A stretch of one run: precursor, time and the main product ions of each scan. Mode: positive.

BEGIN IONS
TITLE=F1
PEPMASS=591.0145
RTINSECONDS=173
108.0142 6
155.9876 34
156.9879 3
285.0058 14
287.0049 6
306.9909 100
307.9918 12
308.9878 32
309.9897 4
322.9585 5
340.9663 5
358.9812 14
376.9908 11
378.9874 5
END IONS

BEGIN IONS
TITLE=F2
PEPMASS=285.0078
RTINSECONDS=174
65.0027 6
80.0165 4
92.0182 50
93.0216 2
108.0151 100
109.0175 5
110.0318 6
129.9896 9
131.9886 4
155.9880 61
156.9909 3
157.9851 3
END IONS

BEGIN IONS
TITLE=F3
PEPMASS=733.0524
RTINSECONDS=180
115.0078 7
130.9747 7
148.9874 7
167.0000 6
377.0086 13
386.0151 4
602.0185 4
622.0296 25
623.0327 3
644.0119 100
645.0128 14
END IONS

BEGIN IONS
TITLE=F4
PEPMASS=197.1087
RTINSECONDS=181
70.0296 42
71.0284 5
72.0457 10
74.9750 5
98.0287 47
100.0457 8
124.0851 39
137.0784 5
141.1141 13
153.0425 12
154.0498 100
169.1107 36
180.0802 7
197.1083 41
END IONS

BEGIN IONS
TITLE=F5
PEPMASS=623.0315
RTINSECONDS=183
289.9304 6
331.9429 11
351.9509 9
393.9636 22
413.9701 13
415.9661 14
455.9817 18
457.9785 6
475.9897 22
477.9851 37
540.0034 100
541.0059 11
558.0146 32
623.0314 95
END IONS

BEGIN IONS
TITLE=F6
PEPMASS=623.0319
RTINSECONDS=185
289.9294 7
331.9438 12
351.9507 7
393.9630 22
413.9700 16
415.9659 12
455.9825 19
457.9801 7
475.9903 21
477.9857 39
540.0039 94
541.0059 8
558.0152 32
623.0313 100
END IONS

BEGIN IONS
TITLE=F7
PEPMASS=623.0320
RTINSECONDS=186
289.9297 7
331.9431 11
351.9510 8
393.9629 23
413.9713 13
415.9657 14
455.9826 17
457.9788 6
475.9888 20
477.9853 35
540.0032 100
541.0056 10
558.0149 31
623.0313 96
END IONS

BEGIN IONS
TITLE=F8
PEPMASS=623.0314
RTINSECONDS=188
289.9299 7
331.9435 11
351.9501 7
393.9635 21
413.9703 13
415.9661 13
455.9823 17
457.9780 6
475.9893 18
477.9847 37
540.0037 95
541.0060 9
558.0151 29
623.0312 100
END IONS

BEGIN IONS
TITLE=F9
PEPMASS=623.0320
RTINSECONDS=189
289.9292 7
331.9434 11
351.9506 9
393.9623 21
413.9712 16
415.9665 15
455.9824 18
457.9794 6
475.9896 20
477.9853 36
540.0043 100
541.0040 8
558.0155 30
623.0318 95
END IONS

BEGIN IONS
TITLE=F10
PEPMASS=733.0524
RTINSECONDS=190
115.0076 5
130.9759 10
148.9889 9
167.0010 4
377.0089 19
602.0175 3
622.0274 32
623.0359 2
644.0107 100
645.0159 12
END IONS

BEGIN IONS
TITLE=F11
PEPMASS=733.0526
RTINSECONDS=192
115.0079 8
130.9753 9
148.9880 6
167.0012 4
377.0081 14
386.0138 5
397.0239 2
622.0297 27
623.0284 5
644.0115 100
645.0135 9
END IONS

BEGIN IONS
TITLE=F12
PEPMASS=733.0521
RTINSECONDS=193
115.0090 7
130.9746 9
148.9876 7
167.0006 3
377.0082 18
386.0153 3
602.0194 2
622.0290 22
623.0343 4
644.0093 100
645.0127 14
END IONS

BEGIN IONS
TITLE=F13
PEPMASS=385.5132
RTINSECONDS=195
130.9749 100
140.0447 43
148.9892 48
166.9990 25
176.9848 85
194.9950 42
309.1160 32
319.0408 30
324.0727 26
330.9099 33
END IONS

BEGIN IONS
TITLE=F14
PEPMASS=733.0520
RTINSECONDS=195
115.0084 9
130.9751 9
148.9889 7
167.0001 5
223.0324 2
377.0074 14
386.0179 5
397.0195 5
602.0195 4
622.0291 28
623.0265 7
644.0110 100
645.0115 13
646.0115 2
END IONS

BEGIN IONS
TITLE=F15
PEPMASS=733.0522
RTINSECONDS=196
115.0079 10
130.9747 14
148.9882 9
166.9995 4
377.0071 16
386.0138 4
602.0188 4
622.0275 30
623.0316 4
644.0110 100
645.0163 9
END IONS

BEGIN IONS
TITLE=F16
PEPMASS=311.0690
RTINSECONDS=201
92.0179 10
108.0152 33
127.0233 4
141.0283 3
154.0373 10
155.0448 8
155.9879 37
156.0533 100
157.0557 6
173.0368 9
218.0052 9
230.0631 5
245.0876 14
311.0689 20
END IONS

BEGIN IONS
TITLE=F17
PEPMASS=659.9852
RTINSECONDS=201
110.0425 5
120.0527 3
311.0721 6
313.0632 3
333.0516 21
348.0762 3
349.0258 21
350.0263 3
351.0204 3
355.0340 100
367.0297 7
385.0416 28
387.0348 5
433.0323 5
END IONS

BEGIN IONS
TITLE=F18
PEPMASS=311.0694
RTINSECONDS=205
92.0180 14
108.0145 38
127.0230 3
141.0278 4
154.0368 12
155.0437 6
155.9881 29
156.0530 100
157.0549 5
173.0365 8
218.0048 7
230.0616 6
245.0870 10
311.0690 11
END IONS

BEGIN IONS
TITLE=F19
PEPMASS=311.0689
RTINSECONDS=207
92.0181 10
99.0243 6
108.0148 37
130.9776 7
141.0280 6
148.9863 8
154.0374 15
155.9880 33
156.0530 100
157.0581 12
210.0371 6
245.0862 9
282.0612 6
311.0699 19
END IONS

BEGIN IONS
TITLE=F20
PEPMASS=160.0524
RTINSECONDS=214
74.9769 7
83.9836 16
92.9892 24
98.9895 6
103.0261 9
112.0000 11
112.9623 7
115.0265 23
117.0281 5
130.0381 100
131.0443 6
132.0522 14
143.0490 30
160.0512 19
END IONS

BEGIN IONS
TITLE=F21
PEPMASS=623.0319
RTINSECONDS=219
289.9303 8
331.9435 11
351.9503 7
393.9634 21
413.9698 15
415.9657 14
455.9819 20
457.9784 7
475.9886 21
477.9848 38
540.0037 96
541.0071 9
558.0159 34
623.0312 100
END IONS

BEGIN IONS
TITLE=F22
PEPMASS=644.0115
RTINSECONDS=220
86.0259 7
86.0658 5
110.0413 5
115.0595 8
116.0428 10
120.0518 6
129.0746 7
130.9734 10
136.0491 5
148.9881 7
405.0241 6
644.0125 100
END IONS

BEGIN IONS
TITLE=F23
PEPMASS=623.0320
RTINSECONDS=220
289.9322 5
331.9433 12
351.9509 9
393.9642 20
413.9697 15
415.9655 12
455.9829 21
457.9792 7
475.9888 21
477.9852 38
540.0038 100
541.0062 9
558.0146 32
623.0321 95
END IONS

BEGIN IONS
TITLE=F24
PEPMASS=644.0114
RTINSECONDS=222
70.0305 5
110.0410 6
130.9748 10
136.0502 7
241.0006 6
644.0120 100
END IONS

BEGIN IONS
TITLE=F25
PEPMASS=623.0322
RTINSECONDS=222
289.9308 6
331.9442 12
351.9507 7
393.9637 22
413.9706 14
415.9652 13
455.9829 19
457.9791 7
475.9894 21
477.9852 38
540.0042 96
541.0045 10
558.0153 31
623.0315 100
END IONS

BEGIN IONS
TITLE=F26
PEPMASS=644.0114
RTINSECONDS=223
70.0301 8
129.0760 11
141.0765 5
171.0549 10
284.1291 5
602.0202 4
622.0275 10
644.0105 100
END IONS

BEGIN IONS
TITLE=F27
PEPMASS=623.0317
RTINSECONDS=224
289.9304 7
331.9446 11
351.9507 8
393.9635 20
413.9703 14
415.9658 13
455.9826 19
457.9789 6
475.9900 19
477.9856 38
540.0034 99
541.0059 9
558.0154 31
623.0317 100
END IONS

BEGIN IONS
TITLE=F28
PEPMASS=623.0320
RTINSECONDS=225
289.9308 6
331.9434 12
351.9512 8
393.9630 21
413.9698 14
415.9657 15
455.9831 21
457.9782 6
475.9890 23
477.9848 40
540.0034 100
541.0062 11
558.0143 34
623.0316 100
END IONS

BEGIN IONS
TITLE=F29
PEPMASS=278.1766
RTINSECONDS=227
91.0226 38
105.0401 49
117.0417 60
155.0616 38
178.0562 26
179.0640 33
191.0653 98
192.0709 24
203.0663 24
204.0736 30
205.0818 58
218.0911 66
233.1156 100
278.1766 54
END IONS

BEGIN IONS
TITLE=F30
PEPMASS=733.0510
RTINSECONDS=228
86.0264 2
115.0080 12
130.9748 8
148.9877 7
166.9999 4
278.1794 4
377.0074 13
386.0077 3
397.0229 3
602.0175 3
622.0280 23
623.0281 6
644.0113 100
645.0108 10
END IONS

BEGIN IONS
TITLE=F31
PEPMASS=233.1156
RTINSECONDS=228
91.0226 44
105.0401 30
117.0415 30
129.0426 20
155.0620 27
178.0567 34
191.0651 85
192.0708 20
203.0665 98
204.0738 66
205.0816 58
217.0835 41
218.0907 100
233.1155 66
END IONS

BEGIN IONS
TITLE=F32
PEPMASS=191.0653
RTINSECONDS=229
115.0269 2
152.0382 2
165.0475 36
166.0524 2
178.0557 4
189.0497 57
191.0650 100
END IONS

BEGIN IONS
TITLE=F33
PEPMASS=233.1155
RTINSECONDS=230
91.0223 39
105.0400 26
117.0415 27
155.0616 25
178.0562 33
190.0569 14
191.0652 70
192.0707 19
203.0660 81
204.0734 56
205.0811 50
217.0832 42
218.0908 100
233.1157 60
END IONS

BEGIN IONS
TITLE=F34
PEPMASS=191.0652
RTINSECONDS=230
91.0215 1
115.0252 3
152.0372 4
165.0472 30
166.0507 2
176.0406 2
178.0575 5
189.0500 51
191.0650 100
END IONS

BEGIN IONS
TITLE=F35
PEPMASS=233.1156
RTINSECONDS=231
91.0228 43
105.0399 23
117.0420 30
129.0437 14
155.0617 20
178.0559 27
191.0652 69
192.0720 19
203.0665 72
204.0726 57
205.0809 46
217.0821 36
218.0910 100
233.1155 48
END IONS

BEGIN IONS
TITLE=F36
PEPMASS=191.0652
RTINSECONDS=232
92.9887 4
115.0231 4
135.0182 4
165.0467 32
178.0577 6
189.0493 36
191.0649 100
END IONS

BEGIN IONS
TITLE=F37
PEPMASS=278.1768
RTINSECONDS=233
91.0224 51
105.0401 57
117.0417 63
155.0620 36
178.0560 30
179.0635 38
191.0652 100
192.0708 23
203.0662 29
204.0741 31
205.0819 52
218.0911 67
233.1155 66
278.1766 31
END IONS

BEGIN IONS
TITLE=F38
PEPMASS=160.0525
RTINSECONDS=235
83.9819 9
92.9894 21
111.9999 16
112.9598 10
115.0254 27
117.0282 17
130.0386 100
130.9746 15
131.0419 22
132.0559 12
142.0394 7
143.0473 24
148.9876 9
160.0520 21
END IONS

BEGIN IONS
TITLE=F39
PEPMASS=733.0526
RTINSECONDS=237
115.0077 13
130.9752 12
148.9888 4
377.0077 13
386.0164 3
602.0225 3
622.0303 18
623.0393 3
644.0114 100
645.0099 12
END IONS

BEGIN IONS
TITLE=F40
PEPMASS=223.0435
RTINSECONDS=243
73.0118 8
150.9994 8
169.0115 11
189.0030 5
190.9806 68
191.9817 12
192.9772 7
196.9549 5
207.0130 86
208.0152 7
208.9930 100
209.9930 18
210.9898 8
214.9682 5
END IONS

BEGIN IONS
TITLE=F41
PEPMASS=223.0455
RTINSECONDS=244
73.0118 7
130.9738 7
151.0010 8
169.0111 10
189.0014 5
190.9809 76
191.9821 8
192.9778 10
196.9571 6
207.0135 93
208.0124 7
208.9928 100
209.9949 18
210.9915 12
END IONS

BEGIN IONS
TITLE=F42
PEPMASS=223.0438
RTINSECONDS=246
130.9755 43
135.0172 8
148.9885 22
162.9419 7
169.0147 9
190.9813 73
191.9814 9
192.9769 7
196.9561 13
207.0142 91
208.9919 100
209.9921 28
210.9934 10
END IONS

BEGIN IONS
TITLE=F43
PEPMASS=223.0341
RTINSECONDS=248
112.9606 18
124.9913 22
130.9765 61
148.9851 33
166.9989 20
169.0139 12
176.9469 12
190.9816 66
207.0146 52
208.9939 100
209.9898 17
210.9922 14
END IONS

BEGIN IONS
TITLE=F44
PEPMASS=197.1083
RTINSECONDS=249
70.0294 23
72.0451 11
92.9880 9
98.0287 49
100.0442 12
111.9970 7
124.0852 39
137.0435 7
141.1116 14
153.0416 13
154.0491 100
154.0995 5
169.1123 27
197.1091 50
END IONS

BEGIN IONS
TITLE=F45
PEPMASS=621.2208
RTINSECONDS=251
322.0940 100
323.0973 21
324.0997 2
393.9630 2
455.9830 2
475.9892 2
477.9846 4
540.0035 12
558.0155 4
END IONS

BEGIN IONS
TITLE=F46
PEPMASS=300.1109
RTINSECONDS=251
184.0912 7
212.0888 13
268.0826 100
269.0859 14
286.0945 6
END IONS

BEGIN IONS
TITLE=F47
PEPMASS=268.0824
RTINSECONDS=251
112.9617 2
130.9753 9
148.9882 6
156.0567 3
167.0004 3
168.0580 2
176.9847 3
184.0909 67
185.0948 10
196.0926 2
212.0882 59
213.0940 6
240.0845 2
268.0824 100
END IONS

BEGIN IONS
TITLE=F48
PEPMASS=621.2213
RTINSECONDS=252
289.9313 2
322.0941 100
323.0971 21
324.1003 3
331.9435 2
393.9637 5
413.9707 3
415.9667 3
455.9826 5
475.9890 5
477.9859 10
540.0038 25
541.0067 2
558.0149 8
END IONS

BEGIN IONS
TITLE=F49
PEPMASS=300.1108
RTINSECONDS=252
184.0915 7
212.0888 13
268.0826 100
269.0862 15
286.0945 6
END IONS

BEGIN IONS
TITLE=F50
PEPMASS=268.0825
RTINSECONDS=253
112.9620 2
130.9745 9
148.9879 7
156.0580 3
166.9995 2
168.0605 2
176.9861 3
184.0913 72
185.0949 10
196.0935 3
212.0888 51
213.0933 9
240.0868 3
268.0823 100
END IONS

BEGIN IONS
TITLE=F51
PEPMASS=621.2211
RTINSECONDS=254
289.9297 4
322.0939 100
323.0969 22
331.9438 7
351.9512 5
393.9629 12
413.9693 7
415.9658 8
455.9822 11
475.9890 12
477.9843 22
540.0031 59
541.0062 5
558.0142 18
END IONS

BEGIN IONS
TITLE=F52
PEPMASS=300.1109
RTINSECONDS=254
184.0916 8
212.0886 15
213.0920 2
268.0827 100
269.0856 12
286.0941 6
END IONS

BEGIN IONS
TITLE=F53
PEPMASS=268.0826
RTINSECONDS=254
98.9449 5
112.9629 8
130.9752 95
131.9804 5
148.9876 58
149.9932 6
167.0003 25
176.9850 12
177.9863 6
184.0913 89
185.0935 11
194.9951 9
212.0904 50
268.0819 100
END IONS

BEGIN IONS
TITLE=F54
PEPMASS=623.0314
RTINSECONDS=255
289.9297 7
331.9436 12
351.9503 8
393.9629 22
413.9704 15
415.9670 13
455.9818 20
457.9765 6
475.9890 24
477.9854 36
540.0039 100
541.0071 9
558.0151 33
623.0314 94
END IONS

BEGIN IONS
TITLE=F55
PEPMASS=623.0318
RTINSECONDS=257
289.9306 5
331.9442 10
351.9521 8
393.9627 20
413.9708 15
415.9659 14
455.9826 17
457.9797 6
475.9894 21
477.9852 38
540.0044 97
541.0049 8
558.0150 32
623.0319 100
END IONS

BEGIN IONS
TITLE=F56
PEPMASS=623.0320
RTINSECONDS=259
289.9309 6
331.9431 10
351.9506 9
393.9633 23
413.9697 14
415.9651 14
455.9834 21
457.9785 6
475.9900 22
477.9848 39
540.0040 100
541.0071 10
558.0153 34
623.0319 100
END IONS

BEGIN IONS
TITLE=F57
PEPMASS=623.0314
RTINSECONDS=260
289.9304 6
331.9435 11
351.9518 7
393.9626 22
413.9694 13
415.9663 14
455.9825 17
457.9799 6
475.9891 24
477.9851 35
540.0040 98
541.0056 9
558.0149 31
623.0319 100
END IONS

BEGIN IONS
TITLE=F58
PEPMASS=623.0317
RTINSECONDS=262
289.9320 6
331.9450 11
351.9491 8
393.9627 22
413.9705 13
415.9664 12
455.9827 19
457.9789 5
475.9882 21
477.9848 38
540.0041 100
541.0062 9
558.0140 33
623.0312 99
END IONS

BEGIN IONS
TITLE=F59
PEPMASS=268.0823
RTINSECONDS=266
130.9751 1
156.0570 2
184.0912 57
185.0946 8
196.0919 2
212.0886 50
213.0920 6
240.0853 2
268.0825 100
END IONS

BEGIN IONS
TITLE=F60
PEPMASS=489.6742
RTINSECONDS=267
268.0829 10
305.0701 2
314.0753 11
319.0863 9
328.0914 31
329.0944 3
333.1025 37
334.1039 5
342.1076 100
343.1102 12
344.1046 2
388.0992 2
489.6736 15
END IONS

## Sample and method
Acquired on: impact HD
Study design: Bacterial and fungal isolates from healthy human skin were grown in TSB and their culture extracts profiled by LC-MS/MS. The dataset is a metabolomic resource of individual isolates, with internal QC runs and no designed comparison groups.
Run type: pooled QC
Project: Human Skin Microbiome Isolates
Keywords: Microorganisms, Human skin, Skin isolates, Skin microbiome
